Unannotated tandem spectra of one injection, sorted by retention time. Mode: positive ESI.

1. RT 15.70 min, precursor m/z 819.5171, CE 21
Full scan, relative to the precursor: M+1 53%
89.060 → 54
156.175 → 100
244.062 → 44
285.794 → 41
356.240 → 42

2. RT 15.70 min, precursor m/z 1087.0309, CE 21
286.774 → 90
357.178 → 92
461.956 → 79
518.954 → 98
550.167 → 88
655.239 → 100

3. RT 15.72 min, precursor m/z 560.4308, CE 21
102.128 → 63
158.964 → 100
170.154 → 73
178.028 → 52
382.319 → 58
406.474 → 64
465.060 → 60
494.776 → 60
554.039 → 58

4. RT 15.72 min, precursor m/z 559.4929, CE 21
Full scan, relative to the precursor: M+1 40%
103.103 → 51
159.157 → 57
203.943 → 51
212.862 → 58
262.168 → 54
294.246 → 60
369.099 → 50
411.734 → 52
461.408 → 53
517.449 → 100

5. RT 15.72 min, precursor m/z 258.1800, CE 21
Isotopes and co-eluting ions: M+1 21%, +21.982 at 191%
108.875 → 3
196.004 → 7
258.179 → 100

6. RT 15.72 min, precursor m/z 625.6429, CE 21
73.976 → 15
88.112 → 100
90.892 → 16
95.047 → 12
113.014 → 14
226.236 → 13
338.998 → 13
457.194 → 14
510.442 → 15
513.255 → 38
538.539 → 13
613.282 → 14
625.638 → 63

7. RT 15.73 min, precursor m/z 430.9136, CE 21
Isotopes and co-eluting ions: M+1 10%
60.081 → 9
64.977 → 8
98.984 → 4
158.964 → 100
302.734 → 3
311.295 → 3
338.399 → 4
430.914 → 12

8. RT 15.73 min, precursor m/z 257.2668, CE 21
100.066 → 1
195.013 → 3
196.005 → 2
257.267 → 100

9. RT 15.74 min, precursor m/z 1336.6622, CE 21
146.905 → 87
151.873 → 83
282.218 → 100
317.084 → 98
337.932 → 87
606.088 → 83

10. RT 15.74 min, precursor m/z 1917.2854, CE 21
234.729 → 81
301.374 → 91
715.651 → 81
1098.740 → 100

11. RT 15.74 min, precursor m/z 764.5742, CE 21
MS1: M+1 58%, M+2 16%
102.128 → 100
764.574 → 37

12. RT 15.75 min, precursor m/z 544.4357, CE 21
63.964 → 59
73.090 → 65
86.025 → 67
202.090 → 100
239.806 → 61
240.171 → 63

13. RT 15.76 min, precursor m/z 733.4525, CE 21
121.904 → 73
159.897 → 80
184.074 → 79
322.942 → 71
485.970 → 78
486.770 → 78
653.221 → 71
694.443 → 78
727.724 → 100

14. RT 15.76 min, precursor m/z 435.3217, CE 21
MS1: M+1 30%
51.027 → 34
114.069 → 42
210.950 → 40
378.961 → 34
383.826 → 31
435.326 → 100

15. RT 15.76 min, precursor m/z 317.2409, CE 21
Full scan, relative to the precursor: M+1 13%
67.989 → 8
102.128 → 100
175.786 → 11
188.970 → 8
273.697 → 9
308.854 → 8

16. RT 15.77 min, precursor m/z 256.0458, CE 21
125.107 → 12
194.009 → 57
256.046 → 100

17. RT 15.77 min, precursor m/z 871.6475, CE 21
150.137 → 11
209.201 → 100
258.205 → 10
259.179 → 9

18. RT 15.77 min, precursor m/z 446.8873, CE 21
53.035 → 38
93.996 → 40
149.023 → 74
174.938 → 100
251.202 → 38

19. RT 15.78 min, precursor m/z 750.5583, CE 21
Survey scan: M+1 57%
88.112 → 100
750.558 → 54

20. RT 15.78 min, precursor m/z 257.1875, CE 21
61.996 → 1
67.932 → 1
195.012 → 3
257.187 → 100

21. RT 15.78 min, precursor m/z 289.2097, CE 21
87.895 → 12
88.112 → 100
140.964 → 12
171.023 → 13

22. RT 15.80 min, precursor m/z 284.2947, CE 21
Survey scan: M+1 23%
284.056 → 1
284.295 → 100

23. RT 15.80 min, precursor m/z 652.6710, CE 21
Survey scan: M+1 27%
88.112 → 100
161.196 → 8
164.101 → 7
281.756 → 7
356.730 → 7
528.856 → 7
565.566 → 9
652.670 → 41

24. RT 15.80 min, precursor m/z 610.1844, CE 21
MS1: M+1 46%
182.121 → 11
201.057 → 11
221.084 → 18
250.281 → 10
296.074 → 10
299.062 → 12
299.123 → 11
355.070 → 88
377.824 → 11
494.916 → 10
537.332 → 10
537.533 → 13
570.515 → 11
606.620 → 12
610.184 → 100

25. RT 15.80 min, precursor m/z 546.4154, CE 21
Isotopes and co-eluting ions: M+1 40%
156.138 → 100
232.285 → 47
264.890 → 35
297.049 → 39

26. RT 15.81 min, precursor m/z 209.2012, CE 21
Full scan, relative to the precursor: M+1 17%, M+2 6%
149.023 → 4
167.034 → 1
209.201 → 100

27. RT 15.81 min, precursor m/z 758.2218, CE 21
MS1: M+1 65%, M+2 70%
97.124 → 3
149.045 → 8
167.055 → 4
178.985 → 3
184.073 → 4
207.753 → 3
221.085 → 8
225.043 → 5
239.095 → 10
281.051 → 17
299.062 → 31
341.017 → 8
355.069 → 12
359.029 → 15
415.037 → 19
429.089 → 12
503.108 → 12
727.979 → 3
758.222 → 100

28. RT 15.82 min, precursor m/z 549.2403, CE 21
289.010 → 88
299.140 → 73
354.678 → 75
413.265 → 100
509.184 → 73

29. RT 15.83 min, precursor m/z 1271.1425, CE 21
222.154 → 87
268.969 → 65
273.928 → 82
570.197 → 91
607.002 → 82
681.179 → 77
1050.776 → 100

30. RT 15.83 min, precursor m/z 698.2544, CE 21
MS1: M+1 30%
102.128 → 25
122.992 → 15
146.105 → 14
221.083 → 19
239.095 → 26
295.103 → 44
299.062 → 22
369.121 → 17
483.931 → 16
613.703 → 17
698.259 → 100

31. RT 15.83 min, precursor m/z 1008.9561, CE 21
338.129 → 93
351.988 → 78
353.229 → 86
996.556 → 100

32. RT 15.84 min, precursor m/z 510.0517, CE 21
67.048 → 53
101.000 → 45
102.128 → 100
116.972 → 47
151.849 → 52
211.864 → 48
226.092 → 54
240.747 → 52
248.991 → 47
273.238 → 49
311.147 → 54
327.179 → 51
331.883 → 50
344.244 → 50

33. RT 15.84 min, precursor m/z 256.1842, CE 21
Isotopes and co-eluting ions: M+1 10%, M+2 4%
125.107 → 1
157.079 → 1
174.106 → 1
194.009 → 5
256.184 → 100

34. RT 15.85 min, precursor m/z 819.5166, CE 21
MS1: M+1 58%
122.860 → 63
156.175 → 100
245.760 → 64
494.497 → 61
517.111 → 64
636.518 → 74
744.831 → 65
809.967 → 65

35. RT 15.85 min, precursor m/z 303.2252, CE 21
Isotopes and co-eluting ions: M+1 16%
69.911 → 7
88.112 → 11
102.128 → 100
250.999 → 7

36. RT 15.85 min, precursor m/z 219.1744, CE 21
197.157 → 2
202.888 → 2
219.174 → 100

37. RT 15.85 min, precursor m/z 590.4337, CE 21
102.128 → 100
172.025 → 12
324.394 → 15
351.774 → 15
482.336 → 16
590.430 → 27

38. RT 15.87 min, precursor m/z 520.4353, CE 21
102.128 → 100
276.121 → 89
357.203 → 86
437.029 → 80
466.339 → 80

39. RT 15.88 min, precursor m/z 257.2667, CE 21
87.116 → 1
119.834 → 1
124.100 → 1
166.956 → 1
177.841 → 1
185.800 → 1
195.013 → 3
196.005 → 1
250.096 → 1
257.267 → 100

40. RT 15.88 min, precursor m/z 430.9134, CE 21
60.081 → 12
64.977 → 13
81.116 → 4
98.103 → 4
98.984 → 6
158.964 → 100
231.977 → 3
285.721 → 4
366.163 → 4
430.914 → 16

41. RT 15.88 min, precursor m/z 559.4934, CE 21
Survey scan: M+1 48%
64.978 → 59
66.083 → 46
113.968 → 39
158.964 → 100
170.154 → 96
180.004 → 44
338.841 → 41
345.159 → 42
358.292 → 41
450.359 → 50
552.527 → 45

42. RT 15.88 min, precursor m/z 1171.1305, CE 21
183.012 → 52
189.131 → 52
1165.386 → 100

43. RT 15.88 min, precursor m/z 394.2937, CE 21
125.159 → 34
150.027 → 52
151.029 → 48
185.133 → 34
209.117 → 100
275.009 → 38
275.029 → 34
304.796 → 36
394.297 → 44

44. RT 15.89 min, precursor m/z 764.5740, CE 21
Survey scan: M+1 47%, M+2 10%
102.128 → 100
764.574 → 38

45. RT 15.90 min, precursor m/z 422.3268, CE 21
138.986 → 77
163.051 → 77
207.230 → 75
223.095 → 75
290.130 → 83
391.283 → 100

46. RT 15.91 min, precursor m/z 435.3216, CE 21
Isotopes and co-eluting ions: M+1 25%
53.197 → 23
60.473 → 23
78.666 → 26
111.005 → 23
256.139 → 25
435.326 → 100

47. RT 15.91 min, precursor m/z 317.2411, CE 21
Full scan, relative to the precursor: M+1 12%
102.128 → 100
112.851 → 8
250.280 → 9

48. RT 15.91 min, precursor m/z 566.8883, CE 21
64.977 → 32
67.050 → 30
140.145 → 27
158.964 → 100
203.953 → 34
281.294 → 41
282.280 → 73
282.299 → 56
283.283 → 67
299.281 → 28
299.306 → 68
310.066 → 29
310.310 → 76
310.331 → 69
311.313 → 97
327.336 → 45
328.340 → 54
352.726 → 33
391.018 → 30
430.914 → 74

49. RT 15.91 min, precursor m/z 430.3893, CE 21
60.081 → 11
64.977 → 9
96.983 → 4
98.984 → 8
158.033 → 3
158.964 → 100
297.089 → 4
306.943 → 3
311.295 → 4
316.269 → 4
333.016 → 3
342.018 → 4
430.388 → 6

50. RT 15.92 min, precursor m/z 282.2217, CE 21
100.048 → 4
274.163 → 4
282.222 → 100

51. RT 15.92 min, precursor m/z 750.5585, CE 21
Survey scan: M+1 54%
88.112 → 100
750.558 → 64

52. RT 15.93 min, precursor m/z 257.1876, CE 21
58.917 → 1
63.076 → 1
79.059 → 1
110.043 → 1
158.854 → 1
165.104 → 1
195.012 → 3
196.005 → 2
257.188 → 100

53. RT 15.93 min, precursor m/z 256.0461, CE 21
88.076 → 7
125.107 → 9
174.106 → 6
194.009 → 54
256.046 → 100

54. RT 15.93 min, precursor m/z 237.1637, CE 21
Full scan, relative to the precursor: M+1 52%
76.889 → 1
91.119 → 1
107.086 → 3
109.902 → 2
131.086 → 37
181.981 → 1
222.140 → 3
237.164 → 100

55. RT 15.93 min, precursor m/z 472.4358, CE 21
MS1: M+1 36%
80.007 → 34
91.086 → 25
102.128 → 100
337.362 → 33

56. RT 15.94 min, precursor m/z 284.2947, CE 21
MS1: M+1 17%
284.056 → 1
284.295 → 100

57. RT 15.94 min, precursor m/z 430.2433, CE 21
60.081 → 14
64.977 → 7
99.888 → 6
158.964 → 100
214.261 → 5
261.239 → 5
374.066 → 5
403.986 → 5
409.263 → 5
430.243 → 73

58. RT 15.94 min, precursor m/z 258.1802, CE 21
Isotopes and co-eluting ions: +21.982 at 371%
70.006 → 4
92.122 → 3
110.043 → 4
121.873 → 4
196.005 → 11
258.179 → 100

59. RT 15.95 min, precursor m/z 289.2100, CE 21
88.112 → 100
102.128 → 10
180.005 → 8
197.767 → 8

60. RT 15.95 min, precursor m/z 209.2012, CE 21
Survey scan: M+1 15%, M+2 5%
149.023 → 4
167.034 → 1
209.201 → 100

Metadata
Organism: Homo sapiens; human cytomegalovirus
Mass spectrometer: Thermo Orbitrap Exploris 240
Study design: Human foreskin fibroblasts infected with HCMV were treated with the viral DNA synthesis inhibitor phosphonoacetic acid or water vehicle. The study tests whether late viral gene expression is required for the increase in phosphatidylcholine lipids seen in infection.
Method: positive mode, reversed phase C18
Time: 72 hours post infection
Material: cultured primary fibroblast cells
Treatment: HCMV infection with vehicle (water)
Strain: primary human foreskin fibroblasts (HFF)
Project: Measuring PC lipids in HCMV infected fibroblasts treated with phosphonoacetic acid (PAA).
